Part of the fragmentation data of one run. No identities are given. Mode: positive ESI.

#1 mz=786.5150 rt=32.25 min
              MZ    rel. int. (%)
---------------------------------
         769.757               16
         768.829               34
         768.173               14
         727.619               20
         726.655               27
         645.677               10
         601.686               25
         503.301               10
         433.378               79
         183.977              100

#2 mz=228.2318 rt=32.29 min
              MZ    rel. int. (%)
---------------------------------
         211.212               61
         210.114              100
         193.215               19
         192.175               16
         186.072               25
         170.086               20
         168.092               34
         128.058               33
         102.120               22
          88.012               15

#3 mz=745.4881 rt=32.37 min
              MZ    rel. int. (%)
---------------------------------
         745.480               16
         621.487                3
         463.219                3
         274.744                3
         266.110                3
         219.175               61
         193.102               11
         185.077               10
         184.073              100
         117.070                8

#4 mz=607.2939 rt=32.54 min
              MZ    rel. int. (%)
---------------------------------
         495.266                2
         413.267               64
         323.226               11
         301.141               12
         217.018              100
          95.085                2

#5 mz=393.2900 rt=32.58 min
              MZ    rel. int. (%)
---------------------------------
         375.367               47
         281.176              100
         280.213               54
         168.002               17
         167.007               20
         150.984               47
         149.982               83
         148.949               75
         114.156               24
         113.088               25

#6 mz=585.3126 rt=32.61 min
              MZ    rel. int. (%)
---------------------------------
         568.458               40
         567.440              100
         540.967               14
         529.349               30
         527.395               33
         526.436               14
         525.454               43
         503.263               17
         413.309               56
         194.954               75

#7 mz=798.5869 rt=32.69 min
              MZ    rel. int. (%)
---------------------------------
         781.594               21
         780.653              100
         762.685               14
         740.846               16
         714.136               21
         713.137               19
         697.420               23
         613.795               19
         599.689               41
         591.804               27

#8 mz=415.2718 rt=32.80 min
              MZ    rel. int. (%)
---------------------------------
         415.273              100
         303.147               13
         302.145               81
         301.141               38
         190.019                7
         189.016               12
         172.009                5
         171.005                8

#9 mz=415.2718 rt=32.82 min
              MZ    rel. int. (%)
---------------------------------
         397.401                8
         303.131               23
         302.142              100
         301.117               43

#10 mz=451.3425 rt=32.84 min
              MZ    rel. int. (%)
---------------------------------
         434.376               26
         433.344              100
         415.438               13
         409.396                9
         405.296                8
         393.216                8
         391.320               20
         389.317                7
         377.384               13
         366.937                9

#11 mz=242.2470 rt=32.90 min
              MZ    rel. int. (%)
---------------------------------
         225.182               93
         224.162              100
         206.211               32
         200.085               20
         196.241               11
         181.997               29
         170.156               11
         142.021               22
         102.129               20
         100.051               11

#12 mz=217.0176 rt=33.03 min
              MZ    rel. int. (%)
---------------------------------
         199.068              100
         189.111               12
         175.975               13
         175.014               16
         173.074               68
         158.067               18
         157.126               82
         155.075               45
         115.056               10
         111.101                7

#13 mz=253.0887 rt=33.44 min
              MZ    rel. int. (%)
---------------------------------
         236.225               16
         235.150              100
         217.120               14
         211.069               54
         196.225               22
         195.078               39
         193.003               34
         169.037                6
         138.091                7
         137.093                8

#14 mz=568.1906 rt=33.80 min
              MZ    rel. int. (%)
---------------------------------
         551.505                5
         550.538               12
         549.602                5
         533.652                3
         519.202              100
         518.236                5
         508.778                3
         507.692                5
         371.164               49
         355.169                3

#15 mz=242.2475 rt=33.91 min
              MZ    rel. int. (%)
---------------------------------
         225.151               87
         224.217              100
         208.104               13
         206.176               31
         200.134               13
         184.020               13
         183.089               13
         182.110               24
         169.101               23
         102.043               23

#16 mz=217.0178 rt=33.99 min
              MZ    rel. int. (%)
---------------------------------
         199.112               72
         189.091                9
         175.991               22
         174.904                9
         173.053               59
         157.982               13
         157.034              100
         155.047               55
         128.862               10
         114.076               10

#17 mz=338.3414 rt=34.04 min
              MZ    rel. int. (%)
---------------------------------
         338.336              100
         321.359               18
         320.269               10
         282.245               43
         265.251                3
         257.122                3
         256.207               50
         254.053                2
         247.201                2
         198.148                2

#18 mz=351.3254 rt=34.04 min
              MZ    rel. int. (%)
---------------------------------
         351.323               69
         333.315               74
         183.138               98
         151.148               43
         137.133              100
         123.117               76
         113.060               42
         109.101               86
          97.101               37
          95.085               56

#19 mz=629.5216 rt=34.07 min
              MZ    rel. int. (%)
---------------------------------
         629.522              100
         614.500                2
         543.462                8
         517.398               35
         487.398                2
         475.399                8
         461.334                3
         452.976                4
         431.337               18
         363.274                2

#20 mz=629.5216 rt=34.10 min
              MZ    rel. int. (%)
---------------------------------
         544.667                3
         543.489               14
         518.468               29
         517.453              100
         487.452                7
         476.465                6
         475.512                9
         461.398                6
         431.391               21
         364.311                3

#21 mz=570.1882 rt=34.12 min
              MZ    rel. int. (%)
---------------------------------
         553.533               20
         552.464               17
         551.502               11
         521.198              100
         520.438               11
         511.917                6
         485.101                4
         373.210               29
         372.224               11
         371.226               13

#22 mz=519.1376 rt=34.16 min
              MZ    rel. int. (%)
---------------------------------
         503.140              100
         501.507               34
         500.515                6
         474.705                4
         461.242                8
         459.474               10
         458.767                8
         415.180                4
         299.152               12
         281.054               59

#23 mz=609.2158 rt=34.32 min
              MZ    rel. int. (%)
---------------------------------
         592.432               54
         591.532              100
         590.702               22
         565.545               13
         551.444               43
         550.834               16
         549.377               38
         525.112               20
         524.020               22
         355.174               51

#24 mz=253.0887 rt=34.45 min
              MZ    rel. int. (%)
---------------------------------
         236.225               28
         235.145              100
         217.242               15
         210.972               78
         207.128               14
         197.141               11
         196.160               18
         195.091               50
         193.030               38
          59.082               30

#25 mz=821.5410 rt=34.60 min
              MZ    rel. int. (%)
---------------------------------
         803.509               39
         762.513               22
         736.477               16
         734.569               37
         723.563               44
         720.525               19
         603.346              100
         602.380               43
         385.252               16
         384.190               48

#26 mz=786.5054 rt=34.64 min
              MZ    rel. int. (%)
---------------------------------
         769.740                6
         768.758               17
         730.573                5
         601.589               12
         568.384              100
         567.259                6
         435.474               17
         433.452               27
         350.191               62
         184.048               36

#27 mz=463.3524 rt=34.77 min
              MZ    rel. int. (%)
---------------------------------
         446.291               50
         445.391              100
         427.464                9
         418.651                5
         406.267                6
         405.345               12
         404.401                9
         403.333               13
         389.365                6
         381.267                8

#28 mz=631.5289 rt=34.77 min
              MZ    rel. int. (%)
---------------------------------
         631.529              100
         545.469                2
         544.466                1
         519.403               11
         518.401                9
         517.400                1
         476.401                2
         454.975                3
         433.343                2
         432.340                2

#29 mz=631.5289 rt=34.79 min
              MZ    rel. int. (%)
---------------------------------
         545.574               17
         544.571                9
         520.488                8
         519.432              100
         518.452               61
         517.452               10
         477.435                8
         476.555               10
         433.407               13
         432.362               17

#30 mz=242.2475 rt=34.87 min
              MZ    rel. int. (%)
---------------------------------
         225.166              100
         224.142               99
         207.175               21
         199.024               16
         185.847               21
         183.945               12
         183.046               20
         181.999               28
         158.971               13
         121.111               17

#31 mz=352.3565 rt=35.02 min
              MZ    rel. int. (%)
---------------------------------
         334.352               62
         282.289               32
         268.282               34
         265.284               30
         247.248               49
         226.219               35
         212.227               40
         198.166               47
         184.189               31
          88.082              100

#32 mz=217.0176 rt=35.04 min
              MZ    rel. int. (%)
---------------------------------
         199.049               66
         189.106                9
         175.853               20
         175.031               15
         173.034               76
         161.112                6
         159.068                7
         156.969              100
         155.009               53
         129.065               10

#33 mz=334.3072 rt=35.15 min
              MZ    rel. int. (%)
---------------------------------
         317.389               40
         316.317              100
         278.302               21
         275.332               20
         274.266               23
         248.305               17
         235.234               14
         230.182               15
         222.162               14
         218.192               18

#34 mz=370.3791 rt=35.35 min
              MZ    rel. int. (%)
---------------------------------
         353.044                3
         352.358               33
         329.008                9
         323.332                3
         310.997                8
         268.950                5
         195.036              100
         159.015                3
         116.968               10
          95.085                3

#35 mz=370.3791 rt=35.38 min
              MZ    rel. int. (%)
---------------------------------
         355.082               24
         353.303               12
         352.398              100
         335.385                8
         334.355               10
         329.036               33
         323.320                7
         294.976                5
         194.987               10
         124.113                5

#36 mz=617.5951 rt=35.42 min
              MZ    rel. int. (%)
---------------------------------
         600.534                7
         599.653               10
         598.975                3
         573.508                2
         559.517                8
         558.381                3
         557.461                5
         533.351                3
         505.577                9
         320.276              100

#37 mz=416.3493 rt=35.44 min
              MZ    rel. int. (%)
---------------------------------
         416.350               76
         305.263                3
         304.261              100
         187.080                2
         164.921                2
         128.954                7
         113.096                3

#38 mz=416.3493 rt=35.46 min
              MZ    rel. int. (%)
---------------------------------
         416.353               35
         399.293               19
         398.319                8
         381.274                4
         373.361                5
         361.276                8
         358.003                3
         334.396               10
         305.258               17
         304.265              100

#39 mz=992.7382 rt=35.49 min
              MZ    rel. int. (%)
---------------------------------
         663.549               37
         645.509              100
         627.532               81
         535.412               52
         533.516               25
         517.399               20
         515.391               25
         351.216               39
         295.157               64
         277.135               54

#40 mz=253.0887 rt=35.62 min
              MZ    rel. int. (%)
---------------------------------
         236.200               14
         229.924               19
         196.170               71
         195.037               19
         193.004               13
         178.159               13
         168.984              100
         132.963               14
         116.968               21
         108.926               32

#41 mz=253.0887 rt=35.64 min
              MZ    rel. int. (%)
---------------------------------
         236.297               16
         235.241              100
         217.221               16
         211.004               75
         207.174               17
         196.193               21
         195.139               53
         192.993               38
         138.087               12
          58.953               15

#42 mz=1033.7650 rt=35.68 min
              MZ    rel. int. (%)
---------------------------------
        1033.755              100
        1015.884               27
        1011.878               25
        1003.485               13
         997.747               46
         975.894               25
         973.532               14
         952.666               16
         948.728               27
         914.039               12

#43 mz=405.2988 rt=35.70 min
              MZ    rel. int. (%)
---------------------------------
         387.305               72
         289.158               59
         275.109               72
         261.198               48
         247.132              100
         149.014               74
         141.138               35
         127.062               42
         113.119               27
          99.100               27

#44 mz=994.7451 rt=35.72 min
              MZ    rel. int. (%)
---------------------------------
         647.625              100
         646.591               94
         629.586               64
         628.599               57
         536.412               50
         517.556               44
         296.251               51
         295.286               46
         278.261               70
         277.199               77

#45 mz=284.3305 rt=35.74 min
              MZ    rel. int. (%)
---------------------------------
         267.256              100
         266.215               21
         249.228               51
         248.277                6
         247.242                3
         214.274                3
         211.213                3
         199.253                4
         193.224                3
         137.120                3

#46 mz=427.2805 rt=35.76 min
              MZ    rel. int. (%)
---------------------------------
         410.302               16
         409.322               94
         408.416               27
         367.136               28
         315.212               22
         301.066               17
         287.154               29
         269.172              100
         267.237               19
         128.904               22

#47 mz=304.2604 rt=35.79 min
              MZ    rel. int. (%)
---------------------------------
         304.257               57
         287.194              100
         286.286               86
         261.995               18
         258.304               23
         249.190               26
         248.258               33
         219.047               31
         195.934               18
         164.958               35

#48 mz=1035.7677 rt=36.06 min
              MZ    rel. int. (%)
---------------------------------
        1017.705               65
        1014.434               52
        1005.489               75
         992.048               80
         976.486              100
         975.595               64
         972.477               55
         950.907               87
         874.640               64
         814.443               62

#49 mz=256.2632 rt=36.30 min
              MZ    rel. int. (%)
---------------------------------
         239.206              100
         238.282               54
         220.158               13
         214.203                6
         211.242                7
         198.228                8
         197.151                6
         196.098               13
         119.045                5
          88.053               15

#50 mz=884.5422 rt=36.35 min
              MZ    rel. int. (%)
---------------------------------
         867.624               78
         866.731               77
         848.859               41
         841.678               59
         825.536               56
         824.601               45
         799.678               35
         798.775               55
         797.684              100
         624.629               34

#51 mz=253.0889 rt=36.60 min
              MZ    rel. int. (%)
---------------------------------
         236.078               27
         235.128              100
         217.153               16
         211.102               60
         207.135               20
         197.066                9
         196.148               18
         195.025               55
         192.944               34
         138.027               10

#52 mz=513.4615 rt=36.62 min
              MZ    rel. int. (%)
---------------------------------
         505.036               20
         504.327               10
         496.370               37
         495.316               77
         458.425              100
         455.188               65
         453.314               12
         428.967               11
         428.237               11
         402.355               25

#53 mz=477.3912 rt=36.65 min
              MZ    rel. int. (%)
---------------------------------
         460.323               40
         459.441              100
         441.319                7
         433.496                7
         419.326               19
         417.387               15
         405.427                9
         393.130                7
         391.981                6
         151.095                9

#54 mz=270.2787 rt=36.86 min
              MZ    rel. int. (%)
---------------------------------
         253.116              100
         252.154               68
         235.225               28
         228.142               17
         213.043                7
         210.080               13
         206.937               21
         199.033                7
         187.072                7
         184.923               10

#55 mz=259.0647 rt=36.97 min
              MZ    rel. int. (%)
---------------------------------
         242.093               35
         241.216              100
         229.118               30
         217.138               59
         215.172               22
         213.148               22
         199.171               37
         189.207               29
         185.122               25
         175.208               24

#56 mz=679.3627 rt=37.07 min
              MZ    rel. int. (%)
---------------------------------
         673.185               11
         662.519               59
         661.498              100
         621.529               31
         619.438               26
         614.645               17
         605.490               13
         597.233               11
         547.636               17
         184.080               22

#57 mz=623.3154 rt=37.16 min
              MZ    rel. int. (%)
---------------------------------
         623.318              100
         435.161               11
         434.158               56
         433.155               36
         378.095                6
         377.092                6
         295.110                3
         244.998                6
         148.121                4
         147.117                7

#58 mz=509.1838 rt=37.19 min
              MZ    rel. int. (%)
---------------------------------
         453.208              100
         397.170                7
         297.198                2
         279.170               11
         223.092               18

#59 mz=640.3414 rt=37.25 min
              MZ    rel. int. (%)
---------------------------------
         623.435              100
         622.515               13
         584.372                5

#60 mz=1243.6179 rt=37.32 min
              MZ    rel. int. (%)
---------------------------------
         623.410               57
         622.429              100
         621.368               53
         510.288                2
         434.289                2

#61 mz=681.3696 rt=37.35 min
              MZ    rel. int. (%)
---------------------------------
         664.613               12
         663.655               23
         662.956               11
         639.361                6
         623.451                8
         622.409               67
         621.313              100
         564.788                6
         475.582                5
         184.111               10

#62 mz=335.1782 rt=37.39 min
              MZ    rel. int. (%)
---------------------------------
         317.280                4
         283.178                4
         281.117                7
         279.149              100
         277.165               12
         271.187               28
         243.186               44
         223.035               24
         215.123                6
         213.184                4

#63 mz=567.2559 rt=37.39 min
              MZ    rel. int. (%)
---------------------------------
         567.254              100
         511.193               13
         510.188                8
         455.130                3
         454.121                3
         379.097                5
         378.095               16
         377.092               10
         280.117                2
         223.052                3

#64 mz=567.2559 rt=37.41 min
              MZ    rel. int. (%)
---------------------------------
         511.208              100
         510.244               48
         509.266                6
         455.143                5
         454.139                4
         337.168                8
         336.179                7
         335.165                5
         273.151                4
         272.158                5

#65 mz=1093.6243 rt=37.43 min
              MZ    rel. int. (%)
---------------------------------
         621.372               34
         473.341              100
         417.247               24
         361.202               39
         305.105               10
         249.058                7

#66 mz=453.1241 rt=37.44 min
              MZ    rel. int. (%)
---------------------------------
         453.124               33
         397.061               38
         297.126                6
         279.115                8
         241.063               25
         224.056                7
         223.053              100
         205.042                5
         175.016                6
         159.081                8

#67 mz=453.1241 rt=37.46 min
              MZ    rel. int. (%)
---------------------------------
         453.128               11
         397.676                3
         397.068              100
         279.095                8
         241.034                4
         223.038               32

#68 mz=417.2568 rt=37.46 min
              MZ    rel. int. (%)
---------------------------------
         361.193              100
         305.130               68
         249.068               16

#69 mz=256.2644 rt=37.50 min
              MZ    rel. int. (%)
---------------------------------
         241.202               22
         239.257              100
         238.219               86
         221.246               30
         214.236               27
         196.212               35
         172.208               23
         130.145               10
         102.122               16
          88.098               12

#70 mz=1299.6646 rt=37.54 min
              MZ    rel. int. (%)
---------------------------------
        1282.318               92
        1281.517               71
        1270.700               83
        1214.562               57
        1181.522               62
         947.323               49
         679.424              100
         678.172               53
         582.271               86
         283.299               75

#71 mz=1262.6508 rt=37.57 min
              MZ    rel. int. (%)
---------------------------------
        1231.018                4
        1203.050                4
        1162.663                9
        1154.972                5
        1057.584               11
        1006.820                4
         953.127                6
         952.188              100
         951.477               47
         776.504                4

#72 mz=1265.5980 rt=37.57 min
              MZ    rel. int. (%)
---------------------------------
        1215.411                4
        1177.758                4
         971.737                4
         645.298               55
         644.296              100
         643.293               56
         570.904                4
         483.770                4
         458.656                5
         192.062                5

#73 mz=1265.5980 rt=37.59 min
              MZ    rel. int. (%)
---------------------------------
         645.339               56
         644.357              100
         643.387               57

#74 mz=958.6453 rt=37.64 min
              MZ    rel. int. (%)
---------------------------------
         621.310              100
         565.249               17
         509.186               94
         453.121               28
         433.155               11
         338.343                8
         335.177               19
         279.114               27
         271.206               19
         223.052               18

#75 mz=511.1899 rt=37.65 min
              MZ    rel. int. (%)
---------------------------------
         511.192              100
         455.129               30
         454.126               44
         453.123                7
         398.064                6
         280.118               12
         279.115                8
         225.058                7
         224.056               24
         223.052               29

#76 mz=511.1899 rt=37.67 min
              MZ    rel. int. (%)
---------------------------------
         455.130               53
         454.189              100
         453.292               21
         398.094                5
         281.096                2
         280.094                8
         279.084                5
         225.005                3
         224.020                9
         223.037               12

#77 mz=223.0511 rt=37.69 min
              MZ    rel. int. (%)
---------------------------------
         206.939               10
         205.100              100
         195.168                7
         187.154                6
         183.083                7
         162.989                7
         159.036               53
         157.068               10
         143.122               12
         141.038               11

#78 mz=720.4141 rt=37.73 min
              MZ    rel. int. (%)
---------------------------------
         702.656                5
         659.971                2
         621.375              100
         579.536                3
         364.211                7
         357.318                3
         184.008                8

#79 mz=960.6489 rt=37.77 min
              MZ    rel. int. (%)
---------------------------------
         623.365               87
         622.408              100
         621.440               37
         566.326                2
         340.398                3

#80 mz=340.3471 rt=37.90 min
              MZ    rel. int. (%)
---------------------------------
         323.379              100
         322.374               16
         305.355               51
         304.355                7
         284.277                4
         270.296                4
         256.294                3
         242.254                3
         241.282                3
         227.247                3

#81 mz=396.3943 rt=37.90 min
              MZ    rel. int. (%)
---------------------------------
         396.389                3
         241.063               28
         239.047                5
         223.052              100
         205.042                7
         195.058                3
         175.016                5
         159.081               12
         147.021                3
         143.086                4

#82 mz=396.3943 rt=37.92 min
              MZ    rel. int. (%)
---------------------------------
         379.379               12
         378.428               31
         368.422                6
         360.434                4
         350.343                4
         241.111               14
         239.152                4
         223.027              100
         205.045                5
         159.073                3

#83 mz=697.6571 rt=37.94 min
              MZ    rel. int. (%)
---------------------------------
         680.442               39
         679.450               31
         656.516               28
         655.413               80
         638.542               39
         637.539               33
         622.413               21
         600.655               51
         599.546              100
         323.177               10

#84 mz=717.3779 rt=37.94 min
              MZ    rel. int. (%)
---------------------------------
         513.530                6
         425.496                6
         335.397                8
         219.175              100
         217.158               22
         184.074               36
         177.090                7
         163.111               16
         128.953               12
         100.026                6

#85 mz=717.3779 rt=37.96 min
              MZ    rel. int. (%)
---------------------------------
         700.535               50
         699.769              100
         662.363               94
         661.325               52
         657.678               51
         632.403               52
         482.289               63
         298.369               51
         219.146               52
         217.193               79

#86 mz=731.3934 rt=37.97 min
              MZ    rel. int. (%)
---------------------------------
         675.109              100
         643.292               67
         631.305               13
         563.235               10
         527.813               13
         483.802               11
         480.435               14
         326.236               11
         184.073               55
         128.954               14

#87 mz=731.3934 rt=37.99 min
              MZ    rel. int. (%)
---------------------------------
         713.825               20
         676.272               24
         675.265              100
         673.381                9
         671.621               12
         647.344                7
         646.608               12
         479.145                7
         394.417               10
         371.266                7

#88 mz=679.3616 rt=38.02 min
              MZ    rel. int. (%)
---------------------------------
         662.627               91
         661.527              100
         623.313               67
         621.627               38
         619.646               37
         594.369               28
         537.786               21
         363.198               33
         341.370               20
         319.292               17

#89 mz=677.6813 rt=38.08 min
              MZ    rel. int. (%)
---------------------------------
         659.629                3
         621.221                3
         340.339               54
         339.309              100
         338.304               45
         323.385                2
         322.322                4
         321.395                3

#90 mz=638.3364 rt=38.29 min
              MZ    rel. int. (%)
---------------------------------
         621.375               12
         620.625                6
         582.292              100
         581.291               17
         526.327                2

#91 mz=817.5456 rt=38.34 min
              MZ    rel. int. (%)
---------------------------------
         688.426               19
         632.324              100
         576.328               71
         219.131                8

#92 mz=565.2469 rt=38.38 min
              MZ    rel. int. (%)
---------------------------------
         548.350                4
         547.468               10
         546.677                3
         509.216              100
         453.132                6
         371.061                4
         335.178               14
         279.078                5
         271.215                9
         215.043                4

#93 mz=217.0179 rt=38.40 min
              MZ    rel. int. (%)
---------------------------------
         199.104               58
         175.953               45
         175.049               17
         173.088               81
         157.973               25
         156.999              100
         155.046               83
         135.115               12
         133.114               10
         115.126               12

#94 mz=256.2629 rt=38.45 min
              MZ    rel. int. (%)
---------------------------------
         239.209              100
         238.195               75
         221.245               55
         214.120               14
         196.248               17
         195.080               16
         158.012               13
         130.115                9
         102.074               21
          88.035               30

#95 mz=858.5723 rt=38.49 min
              MZ    rel. int. (%)
---------------------------------
         841.701               20
         840.635               66
         801.351               19
         799.829               28
         798.681               38
         782.660               26
         771.663              100
         673.725               59
         659.796               48
         184.023               33

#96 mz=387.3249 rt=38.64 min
              MZ    rel. int. (%)
---------------------------------
         370.386                6
         369.372               13
         328.997                2
         327.308                2
         219.145                6
         202.124                6
         201.043              100
         173.036               11

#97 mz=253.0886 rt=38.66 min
              MZ    rel. int. (%)
---------------------------------
         236.286               15
         235.219              100
         217.164               16
         210.973               75
         207.245               10
         196.214               29
         195.044               43
         193.050               38
         168.994               14
          59.047               30

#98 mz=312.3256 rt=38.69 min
              MZ    rel. int. (%)
---------------------------------
         312.322              100
         295.268               12
         294.223               21
         276.238                4
         270.216                3
         269.151                2
         253.028                2
         252.092                4
         226.854                4
         125.026                2

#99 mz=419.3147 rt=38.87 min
              MZ    rel. int. (%)
---------------------------------
         401.336                3
         293.111               38
         289.100                8
         275.043              100
         261.041                8
         148.924               10
         141.061                5
         126.999               73
         113.025                4
          85.046               26

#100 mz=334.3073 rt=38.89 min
              MZ    rel. int. (%)
---------------------------------
         317.294               53
         316.322              100
         293.315               13
         290.127               20
         276.261               25
         264.209               11
         250.121               14
         215.235               11
         138.018               10
          97.071               12

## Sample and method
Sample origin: Homo sapiens
Mass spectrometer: LTQ Orbitrap Velos
Preparation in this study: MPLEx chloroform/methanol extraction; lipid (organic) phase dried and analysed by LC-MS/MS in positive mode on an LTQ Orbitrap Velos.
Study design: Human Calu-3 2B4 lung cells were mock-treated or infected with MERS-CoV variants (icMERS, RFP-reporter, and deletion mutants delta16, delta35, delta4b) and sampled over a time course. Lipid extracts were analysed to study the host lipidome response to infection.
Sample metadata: material: Calu-3 2B4 cells; treatment: MERS-CoV delta16 mutant infection; method: lipidomics, positive mode; time: 12 hours
Study: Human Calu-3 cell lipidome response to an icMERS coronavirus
